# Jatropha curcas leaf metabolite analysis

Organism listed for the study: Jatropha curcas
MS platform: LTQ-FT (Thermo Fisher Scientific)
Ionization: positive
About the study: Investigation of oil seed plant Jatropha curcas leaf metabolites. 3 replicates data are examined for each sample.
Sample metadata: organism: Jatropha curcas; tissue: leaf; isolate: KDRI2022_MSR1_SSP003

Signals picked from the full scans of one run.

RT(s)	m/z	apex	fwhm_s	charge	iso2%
2611	701.372	2.0e4	10	1	-
2611	696.417	1.7e4	10	1	-
2611	774.464	1.4e4	14	1	-
2611	779.420	1.1e4	19	1	-
2611	562.342	4.5e3	12	-	-
2611	679.391	4.1e3	9	-	-
2611	701.340	3.4e3	7	-	-
2613	309.004	5.2e3	18	-	-
2620	469.354	1.1e4	18	-	-
2622	553.261	3.4e3	12	-	-
2625	379.039	1.4e4	31	-	-
2625	236.185	1.0e4	11	-	-
2627	790.460	6.8e3	12	-	-
2627	304.641	6.7e3	28	-	-
2627	795.416	4.4e3	14	-	-
2627	405.207	3.9e3	18	-	-
2629	380.032	2.3e4	9	-	-
2629	541.282	8.9e3	81	-	-
2629	309.004	5.8e3	47	-	-
2629	311.988	4.2e3	141	-	-
2631	307.994	1.4e4	184	-	-
2631	236.184	1.4e4	18	-	-
2631	608.267	3.4e3	28	2	-
2633	304.634	5.4e3	28	-	-
2634	379.039	1.4e4	11	-	-
2634	405.459	4.3e3	16	-	-
2634	844.459	3.1e3	60	-	-
2634	249.206	3.0e3	19	-	-
2636	405.196	3.7e3	12	-	-
2640	304.641	7.2e3	25	-	-
2641	511.288	1.5e4	5	1	-
2641	235.183	9.9e3	7	-	-
2641	405.458	3.5e3	9	-	-
2641	540.605	3.1e3	58	-	-
2643	379.039	1.1e4	7	-	-
2643	469.354	1.1e4	42	-	-
2643	304.634	5.4e3	5	-	-
2643	382.030	3.1e3	17	-	-
2643	511.270	3.0e3	9	-	-
2645	311.001	5.4e3	26	-	-
2647	271.188	9.6e3	7	-	-
2647	405.196	4.1e3	37	-	-
2647	305.144	3.1e3	25	-	-
2648	381.036	4.0e3	9	-	-
2648	793.436	3.0e3	12	-	-
2652	405.208	3.7e3	23	-	-
2654	333.204	1.2e4	9	-	-
2654	379.039	1.2e4	32	1	50
2654	271.188	9.0e3	12	-	-
2654	311.992	3.1e3	154	-	-
2655	539.545	3.3e3	16	-	-
2669	881.584	1.0e4	11	1	-
2669	236.185	9.1e3	9	-	-
2669	311.001	5.1e3	12	-	-
2669	405.447	3.1e3	46	-	-
2671	864.557	1.9e4	11	1	14
2671	311.996	9.8e3	7	1	-
2671	886.486	8.7e3	12	1	-
2671	886.520	8.0e3	12	1	21
2671	864.507	5.7e3	11	-	-
2671	864.540	3.7e3	12	-	-
2673	271.188	8.4e3	18	1	-
2676	1118.693	3.1e3	11	-	-
2678	304.634	4.3e3	20	-	-
2678	343.266	3.2e3	18	-	-
2680	520.267	8.9e3	18	1	-
2680	1018.596	7.6e3	16	-	-
2680	1039.546	5.5e3	14	1	-
2680	1034.591	4.4e3	14	1	-
2680	310.001	4.4e3	22	-	-
2682	672.417	1.8e4	11	1	-
2682	655.391	6.6e3	11	1	-
2682	677.362	4.9e3	9	-	-
2682	677.342	3.3e3	9	-	-
2682	672.387	3.2e3	13	1	-
2684	271.188	8.0e3	35	-	-
2685	469.354	7.5e3	22	-	-
2685	304.641	6.5e3	39	-	-
2685	1023.551	6.0e3	16	1	-
2685	337.235	4.6e3	13	-	-
2685	1019.599	4.0e3	22	-	-
2685	405.208	3.1e3	32	-	-
2687	309.004	6.0e3	22	-	-
2687	381.036	4.7e3	24	-	-
2695	538.300	9.5e3	17	-	-
2695	904.528	8.3e3	12	1	-
2695	268.646	7.8e3	8	-	-
2695	382.030	4.0e3	23	-	-
2697	353.260	2.2e4	12	1	-
2697	497.295	1.9e4	12	1	-
2697	533.344	1.6e4	15	-	-
2697	1046.592	1.6e4	10	1	-
2697	1046.637	1.5e4	8	-	-
2697	266.169	1.4e4	12	2	-
2697	515.304	1.0e4	12	-	-
2697	909.483	9.8e3	10	-	-
2697	266.172	9.0e3	15	-	-
2697	266.676	8.8e3	15	-	-
2697	266.177	8.7e3	10	2	-
2697	1119.608	8.3e3	8	1	-
2697	261.221	8.0e3	8	-	-
2697	534.295	7.1e3	8	-	-
2697	335.258	6.7e3	15	-	-
2697	523.332	6.3e3	8	-	-
2697	1011.627	6.3e3	8	-	-
2697	268.652	6.0e3	12	2	-
2697	269.148	5.8e3	10	-	-
2697	248.651	5.4e3	12	-	-
2697	498.308	5.0e3	8	-	-
2697	599.274	4.7e3	12	-	-
2697	269.154	4.6e3	15	-	-
2697	1029.611	3.9e3	10	-	-
2699	553.278	2.0e4	17	1	-
2699	1051.655	1.7e4	10	1	-
2699	605.292	1.4e4	16	1	-
2699	1067.574	1.3e4	10	2	-
2699	266.175	9.5e3	15	2	-
2699	268.652	7.0e3	17	2	-
2699	248.655	5.9e3	10	-	-
2699	515.313	4.8e3	8	-	-
2699	1046.703	4.3e3	8	-	-
2699	890.354	4.1e3	12	-	-
2699	266.179	4.1e3	10	-	-
2699	844.458	3.9e3	17	-	-
2699	268.650	3.0e3	12	-	-
2699	1109.581	3.0e3	17	-	-
2699	515.331	2.9e3	12	-	-
2701	380.032	2.3e4	18	-	-
2701	305.136	3.8e3	27	-	-
2701	1119.646	2.9e3	22	-	-
2703	541.282	4.8e3	19	-	-
2708	920.523	8.4e3	8	-	-
2708	304.641	5.4e3	67	-	-
2708	304.634	5.1e3	9	-	-
2708	381.036	4.1e3	19	-	-
2710	925.478	6.2e3	8	-	-
2712	500.275	7.4e3	10	-	-
2712	304.634	4.5e3	23	-	-
2712	478.278	4.5e3	12	-	-
2714	904.528	8.9e3	9	1	-
2714	271.188	7.7e3	23	-	-
2714	541.281	6.1e3	16	-	-
2714	381.036	4.1e3	17	-	-
2714	405.447	3.2e3	9	-	-
2715	909.483	9.0e3	9	1	-
2717	504.309	4.4e3	14	1	-
2719	236.184	1.2e4	28	-	-
2719	309.004	6.4e3	12	-	-
2719	605.291	5.2e3	10	-	-
2719	538.287	3.7e3	12	-	-
2719	677.373	3.7e3	12	-	-
2721	605.292	4.1e3	14	-	-
2721	405.196	3.3e3	75	2	-
2721	533.332	3.3e3	12	-	-
2721	457.185	3.1e3	10	-	-
2724	380.022	6.0e3	151	-	-
2724	532.358	5.5e3	10	-	-
2724	405.208	3.0e3	21	-	-
2725	920.523	7.2e3	12	-	-
2725	925.478	5.5e3	15	-	-
2725	311.001	5.0e3	32	-	-
2725	275.201	4.7e3	6	-	-
2725	822.410	4.2e3	29	-	-
2727	861.499	4.3e3	16	-	-
2727	733.415	3.1e3	9	-	-
2729	629.379	7.4e3	7	1	-
2729	293.205	6.5e3	11	-	-
2729	315.193	5.0e3	9	-	-
2729	337.175	3.8e3	7	-	-
2731	311.996	8.6e3	15	-	-
2733	235.183	7.9e3	15	-	-
2733	877.494	4.0e3	20	-	-
2733	381.036	3.6e3	14	-	-
2738	277.216	3.5e3	7	-	-
2742	236.184	1.3e4	52	-	-
2742	1009.572	4.2e3	37	-	-
2742	719.399	2.9e3	9	-	-
2743	304.634	3.7e3	20	-	-
2743	377.220	3.3e3	11	-	-
2743	714.443	3.0e3	7	-	-
2743	405.208	3.0e3	11	-	-
2745	377.230	1.7e4	9	-	-
2745	347.220	9.5e3	9	-	-
2747	311.001	4.4e3	28	-	-
2749	305.142	3.1e3	41	-	-
2751	380.032	2.2e4	17	-	-
2751	377.042	1.5e4	42	-	-
2751	379.039	1.0e4	15	1	-
2751	562.342	6.8e3	134	-	-
2751	541.282	5.7e3	45	-	-
2751	304.634	4.1e3	34	-	-
2751	508.349	3.9e3	13	-	-
2751	331.188	3.3e3	9	-	-
2753	513.304	4.8e3	13	-	-
2753	405.447	3.4e3	15	-	-
2764	311.995	1.1e4	38	-	-
2764	1018.596	1.0e4	11	1	-
2764	379.039	9.2e3	9	1	51
2764	1023.551	6.9e3	7	1	-
2764	469.354	4.0e3	64	-	-
